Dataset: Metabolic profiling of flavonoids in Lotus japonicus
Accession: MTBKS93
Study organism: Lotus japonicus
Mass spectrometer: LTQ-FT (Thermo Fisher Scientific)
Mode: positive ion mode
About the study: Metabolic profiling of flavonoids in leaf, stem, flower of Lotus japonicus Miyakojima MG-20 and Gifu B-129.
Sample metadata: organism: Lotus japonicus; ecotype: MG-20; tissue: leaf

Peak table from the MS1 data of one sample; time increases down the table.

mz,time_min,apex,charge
543.2544,24.80,1.2e4,-
309.9974,24.80,1.1e4,-
632.2497,24.80,1.1e4,2
667.1955,24.82,1.4e4,1
304.6403,24.82,1.0e4,2
409.1815,24.82,8.6e3,1
610.2705,24.82,6.3e3,-
623.2077,24.83,1.8e4,1
411.2487,24.83,1.2e4,-
611.2868,24.83,9.8e3,-
821.9061,24.85,1.0e4,2
1305.7818,24.85,9.3e3,-
766.2657,24.85,8.8e3,-
304.6405,24.87,1.1e4,2
235.1801,24.88,1.3e4,-
1139.6495,24.88,1.0e4,-
651.2389,24.90,2.0e4,1
271.1877,24.92,1.9e4,-
376.0378,24.93,2.2e4,-
249.2058,24.93,1.6e4,-
448.1936,24.97,1.4e4,1
235.1803,25.04,1.5e4,1
308.0004,25.04,1.4e4,-
376.0378,25.11,2.3e4,-
309.9975,25.13,1.7e4,-
271.1877,25.17,2.1e4,-
249.2058,25.20,1.7e4,1
656.2389,25.20,1.0e4,1
661.1943,25.22,6.1e3,1
397.0739,25.40,1.3e4,1
235.1803,25.42,1.8e4,-
308.0004,25.44,1.5e4,-
309.9974,25.53,1.4e4,-
817.9877,25.53,6.1e3,-
389.0502,25.54,1.3e4,1
812.9894,25.54,7.2e3,1
304.6420,25.54,6.6e3,-
617.1472,25.54,6.4e3,1
595.1652,25.56,1.4e4,1
405.0225,25.56,9.8e3,-
521.2013,25.58,9.1e3,-
309.9974,25.59,1.5e4,-
818.9809,25.59,1.3e4,1
815.9904,25.59,7.0e3,-
376.0378,25.63,2.6e4,-
249.2058,25.63,2.0e4,-
308.0004,25.63,1.4e4,-
476.1760,25.65,1.6e4,1
871.2604,25.65,1.1e4,1
446.1767,25.70,1.3e4,1
309.9974,25.74,1.4e4,-
376.0378,25.75,2.5e4,-
235.1803,25.75,1.8e4,1
380.0320,25.75,1.0e4,-
459.1494,25.77,2.1e4,1
481.1313,25.79,1.3e4,1
271.1878,25.84,2.1e4,1
743.2020,25.88,6.9e3,1
718.2911,25.92,9.8e3,1
723.2463,25.93,6.3e3,1
871.2607,25.97,8.8e3,1
309.9974,25.99,1.3e4,-
573.2513,26.11,2.0e4,1
690.2166,26.11,8.2e3,1
454.1705,26.13,7.0e3,1
309.9974,26.17,1.3e4,1
743.2022,26.17,1.2e4,1
308.0004,26.19,1.6e4,-
235.1803,26.22,1.7e4,-
309.9974,26.22,1.5e4,1
858.2651,26.33,6.9e3,1
309.9974,26.40,1.4e4,-
235.1803,26.42,2.0e4,1
308.0004,26.42,1.6e4,-
956.4556,26.42,6.2e3,1
271.1878,26.47,2.3e4,-
448.1923,26.54,1.3e4,1
513.0687,26.63,6.5e3,-
481.1313,26.65,2.4e4,1
595.1653,26.65,1.1e4,1
439.1378,26.70,7.0e3,-
363.1396,26.70,6.4e3,-
605.1821,26.72,1.2e4,1
828.2545,26.74,1.8e4,1
309.9974,26.74,1.4e4,-
311.9945,26.79,6.2e3,-
308.0004,26.83,1.4e4,1
380.0320,26.83,9.5e3,-
370.6120,26.86,6.8e3,-
391.0909,26.88,6.6e3,-
439.1572,26.89,1.9e4,1
540.6119,26.89,1.1e4,-
567.1592,26.89,8.1e3,-
1119.7238,26.89,7.8e3,-
434.2018,26.89,7.6e3,1
304.6418,26.89,7.5e3,-
829.2389,26.89,6.8e3,1
309.9974,26.93,1.5e4,-
411.1986,26.97,7.2e3,-
389.2169,26.98,8.2e3,-
249.2058,27.02,1.9e4,1
308.0004,27.04,1.6e4,-
381.1153,27.04,1.0e4,-
376.1601,27.05,1.3e4,-
235.1803,27.07,1.8e4,-
249.2058,27.11,1.7e4,-
658.3446,27.11,6.8e3,-
370.6121,27.16,1.7e4,2
370.6084,27.16,7.8e3,2
309.9975,27.19,1.6e4,-
235.1803,27.21,1.8e4,-
380.0319,27.28,8.1e3,-
249.2057,27.32,1.6e4,1
425.1779,27.37,9.3e3,-
349.0892,27.39,7.2e3,-
420.2226,27.39,7.0e3,-
344.1337,27.41,1.5e4,1
308.0004,27.41,1.5e4,-
892.2472,27.41,6.6e3,-
235.1802,27.44,1.7e4,-
346.1130,27.51,2.2e4,1
249.2058,27.51,1.8e4,-
368.0950,27.53,1.6e4,1
308.0003,27.54,1.6e4,-
579.1704,27.54,8.5e3,1
619.1627,27.56,1.8e4,1
597.1686,27.56,7.7e3,-
633.1421,27.63,1.8e4,1
423.2398,27.65,6.1e3,-
271.1878,27.67,2.4e4,-
913.2598,27.68,1.2e4,1
513.7844,27.70,2.6e4,2
342.8587,27.70,1.8e4,3
425.1780,27.70,1.7e4,1
381.1324,27.70,6.8e3,-
403.1961,27.72,2.1e4,1
309.9975,27.74,1.7e4,1
304.6415,27.74,6.7e3,2
271.1877,27.75,2.4e4,-
757.2179,27.75,8.5e3,1
892.2471,27.75,7.3e3,1
870.2654,27.75,6.4e3,1
941.2519,27.77,2.6e4,1
506.1866,27.77,1.1e4,-
459.6359,27.77,9.5e3,2
595.1654,27.79,8.9e3,-
795.1945,27.81,1.0e4,-
249.2058,27.82,1.7e4,-
440.1483,27.82,1.7e4,1
476.1760,27.86,1.0e4,-
628.8467,27.93,7.3e3,-
264.1439,27.98,1.3e4,-
249.2058,28.00,1.7e4,-
389.2168,28.10,1.6e4,1
913.2596,28.12,1.7e4,1
411.1987,28.12,7.0e3,-
287.1098,28.16,8.4e3,-
304.6420,28.20,6.8e3,2
378.0349,28.21,2.6e4,-
249.2058,28.21,1.9e4,-
287.1099,28.21,6.1e3,-
309.9974,28.27,1.5e4,-
842.2705,28.28,1.1e4,1
804.2910,28.30,2.2e4,1
607.2019,28.30,7.3e3,-
809.2463,28.32,1.0e4,1
1039.2910,28.35,1.1e4,1
264.1441,28.35,6.3e3,-
779.1997,28.37,9.6e3,1
378.0349,28.39,2.6e4,-
405.2077,28.39,8.2e3,-
460.1448,28.43,8.2e3,-
1008.7175,28.44,1.3e4,-
249.2058,28.48,1.7e4,-
1296.6342,28.48,1.1e4,-
1297.0648,28.48,6.7e3,-
1296.7775,28.50,7.5e3,-
1134.5554,28.52,1.7e4,-
1134.3055,28.52,1.3e4,2
1008.8288,28.52,1.1e4,-
304.6416,28.52,7.9e3,-
1296.3478,28.52,6.7e3,1
235.1803,28.53,1.9e4,1
249.2058,28.53,1.7e4,-
1135.0560,28.53,9.7e3,-
491.1182,28.53,9.3e3,2
271.1878,28.55,2.4e4,-
314.4315,28.55,1.3e4,3
314.4290,28.55,1.3e4,3
1134.9313,28.55,9.4e3,-
981.2279,28.55,7.2e3,1
422.1954,28.57,2.1e4,1
314.4261,28.57,1.4e4,3
573.2286,28.57,7.7e3,1
235.8207,28.57,6.6e3,-
1008.6059,28.58,1.3e4,-
1008.3834,28.58,8.6e3,-
1008.9408,28.58,8.4e3,-
1134.1797,28.58,7.2e3,2
711.2124,28.58,6.5e3,-
633.1421,28.60,2.2e4,1
305.5806,28.62,6.1e3,2
1134.4302,28.64,1.1e4,-
1296.2039,28.65,1.1e4,-
681.1655,28.67,1.8e4,1
422.6177,28.67,8.0e3,2
311.9945,28.69,6.3e3,-
235.1803,28.70,1.9e4,-
789.1907,28.72,6.4e3,-
804.2914,28.74,1.6e4,-
519.0808,28.74,1.1e4,-
809.2471,28.74,9.2e3,1
304.6405,28.74,9.2e3,2
395.0992,28.74,6.7e3,-
411.1987,28.74,6.3e3,-
505.0919,28.76,2.0e4,1
543.0473,28.76,1.9e4,1
812.9898,28.76,1.8e4,1
423.1795,28.76,1.6e4,1
540.9466,28.76,1.1e4,3
525.0981,28.76,8.8e3,-
624.2508,28.76,7.6e3,-
515.1304,28.76,6.3e3,-
380.0756,28.77,2.5e4,2
818.9813,28.77,2.1e4,1
534.0453,28.77,1.7e4,1
503.1158,28.77,1.2e4,1
775.1162,28.77,1.2e4,1
711.2126,28.77,1.0e4,1
1008.4948,28.77,1.0e4,-
263.0525,28.77,8.1e3,-
1008.2721,28.77,8.1e3,-
241.0705,28.77,6.6e3,-
309.9975,28.79,1.8e4,1
500.1072,28.79,1.3e4,2
765.1611,28.79,6.6e3,1
805.2950,28.79,6.6e3,-
547.0432,28.79,6.2e3,-
308.0005,28.81,1.8e4,-
581.1499,28.81,1.0e4,-
638.1496,28.84,2.0e4,2
252.4046,28.84,1.7e4,-
433.1055,28.84,1.2e4,-
1275.2925,28.86,9.4e3,1
1019.2642,28.86,8.9e3,1
1050.1904,28.86,6.4e3,-
1051.2005,28.87,2.3e4,1
518.1180,28.87,2.1e4,2
526.1040,28.87,1.5e4,2
1059.1947,28.87,1.4e4,1
1035.2285,28.87,1.4e4,1
1021.2388,28.87,8.4e3,1
1063.1918,28.87,6.8e3,-
422.6181,28.87,6.5e3,-
815.2235,28.89,2.0e4,1
433.1063,28.89,1.6e4,-
557.1973,28.89,6.5e3,-
1189.5214,28.89,6.2e3,-
1154.2958,28.91,1.7e4,2
784.1782,28.91,1.2e4,2
845.2088,28.91,1.1e4,1
837.2054,28.91,6.9e3,-
235.1803,28.92,2.3e4,-
309.9975,28.92,2.1e4,-
1296.4885,28.92,8.3e3,-
461.1629,28.94,1.6e4,1
1134.9310,28.94,1.2e4,-
249.2059,28.96,2.0e4,-
478.1919,28.96,9.1e3,-
308.0004,28.97,1.7e4,-
856.2862,28.99,2.5e4,-
404.2220,28.99,8.7e3,-
311.9945,28.99,7.0e3,-
573.2288,29.01,1.1e4,-
405.2080,29.01,7.2e3,2
409.1776,29.01,7.1e3,-
271.1878,29.02,2.4e4,-
380.0320,29.02,1.1e4,-
379.0994,29.02,7.8e3,-
591.1835,29.04,2.1e4,2
1197.3313,29.04,9.5e3,1
603.2910,29.04,9.4e3,-
769.2393,29.04,7.6e3,-
252.4010,29.04,6.6e3,-
784.2800,29.06,1.3e4,2
1167.2480,29.06,7.8e3,1
599.1693,29.06,7.6e3,2
1165.3943,29.06,6.3e3,-
374.1446,29.07,2.5e4,1
259.7364,29.07,8.7e3,3
576.1415,29.07,6.6e3,-
309.9976,29.09,1.9e4,-
297.5832,29.09,1.5e4,2
216.5572,29.09,1.1e4,2
216.5560,29.09,1.1e4,2
1189.0212,29.09,1.0e4,2
297.5809,29.09,8.9e3,2
259.7346,29.09,7.9e3,3
216.5546,29.09,7.5e3,2
814.9643,29.09,6.9e3,-
954.2482,29.09,6.8e3,-
1367.4984,29.09,6.1e3,-
235.1803,29.10,2.0e4,-
1081.3243,29.10,1.5e4,1
767.7082,29.10,1.5e4,2
969.2885,29.10,1.2e4,2
865.1369,29.10,1.0e4,1
756.7175,29.10,8.9e3,-
672.1332,29.10,8.2e3,-
379.1216,29.10,6.3e3,-
573.2081,29.10,6.1e3,-
784.1788,29.12,2.5e4,2
919.2715,29.12,2.1e4,1
812.9906,29.12,1.8e4,-
297.5840,29.12,1.5e4,2
389.5965,29.12,1.5e4,2
674.1304,29.12,1.1e4,-
287.0550,29.12,9.5e3,-
788.1755,29.12,8.1e3,2
768.2197,29.12,8.0e3,-
311.9947,29.12,6.7e3,-
767.6917,29.12,6.4e3,2
765.2405,29.12,6.4e3,-
388.0954,29.12,6.1e3,-
795.1741,29.13,2.3e4,1
757.2501,29.13,2.2e4,-
1365.4920,29.13,2.0e4,1
811.1378,29.13,1.8e4,1
810.1299,29.13,1.4e4,-
821.1279,29.13,8.7e3,-
776.6726,29.13,8.0e3,-
757.1519,29.13,7.9e3,1
1008.4962,29.13,7.8e3,-
434.1095,29.13,6.4e3,-
779.1641,29.13,6.2e3,-
801.1828,29.15,1.4e4,1
426.5860,29.15,1.0e4,-
1188.5193,29.15,7.9e3,-
818.1325,29.15,7.2e3,-
823.1274,29.15,6.4e3,-
819.1318,29.17,1.8e4,-
857.1431,29.17,1.0e4,-
439.1130,29.17,1.0e4,2
781.1766,29.17,8.9e3,-
841.1709,29.18,1.6e4,1
418.5997,29.18,1.5e4,2
943.2819,29.18,1.3e4,1
259.7365,29.18,6.9e3,-
377.0413,29.18,6.6e3,-
528.2776,29.22,7.4e3,-
557.1977,29.22,6.3e3,-
308.0005,29.24,1.7e4,-
815.2232,29.25,2.4e4,1
521.2014,29.27,8.0e3,-
837.2049,29.27,7.7e3,-
405.2077,29.27,7.4e3,-
556.2385,29.29,1.3e4,1
561.1940,29.29,8.8e3,-
556.2021,29.29,7.6e3,-
578.1842,29.30,1.5e4,1
924.2183,29.36,6.6e3,1
905.2333,29.36,6.1e3,2
454.1218,29.37,2.4e4,2
462.6075,29.37,2.2e4,2
903.2867,29.37,1.8e4,1
443.1256,29.37,1.4e4,2
454.1163,29.37,1.1e4,2
940.1790,29.37,7.8e3,1
470.5938,29.37,7.3e3,-
443.6359,29.37,7.0e3,2
765.1841,29.39,1.4e4,1
873.2288,29.41,7.7e3,1
249.2058,29.46,1.7e4,-
943.2813,29.49,1.2e4,1
610.2162,29.49,6.5e3,-
308.0004,29.53,1.5e4,-
365.1553,29.53,1.2e4,1
870.2651,29.53,1.0e4,1
892.2467,29.53,7.5e3,1
370.1107,29.53,7.5e3,-
309.9974,29.56,1.4e4,-
578.1841,29.58,1.7e4,1
556.2022,29.62,6.7e3,-
309.9975,29.63,1.5e4,-
454.6222,29.63,8.5e3,-
249.2058,29.65,2.0e4,-
295.4239,29.67,9.8e3,3
970.2119,29.67,7.3e3,1
939.1708,29.67,6.9e3,-
387.2012,29.67,6.8e3,-
604.2425,29.67,6.1e3,-
443.1257,29.69,2.1e4,2
454.1163,29.69,1.4e4,2
940.1788,29.69,1.2e4,1
924.2173,29.69,1.1e4,1
295.4217,29.69,8.9e3,3
470.5937,29.69,8.9e3,2
443.6275,29.69,7.9e3,2
295.4191,29.69,7.8e3,3
462.6075,29.70,2.2e4,2
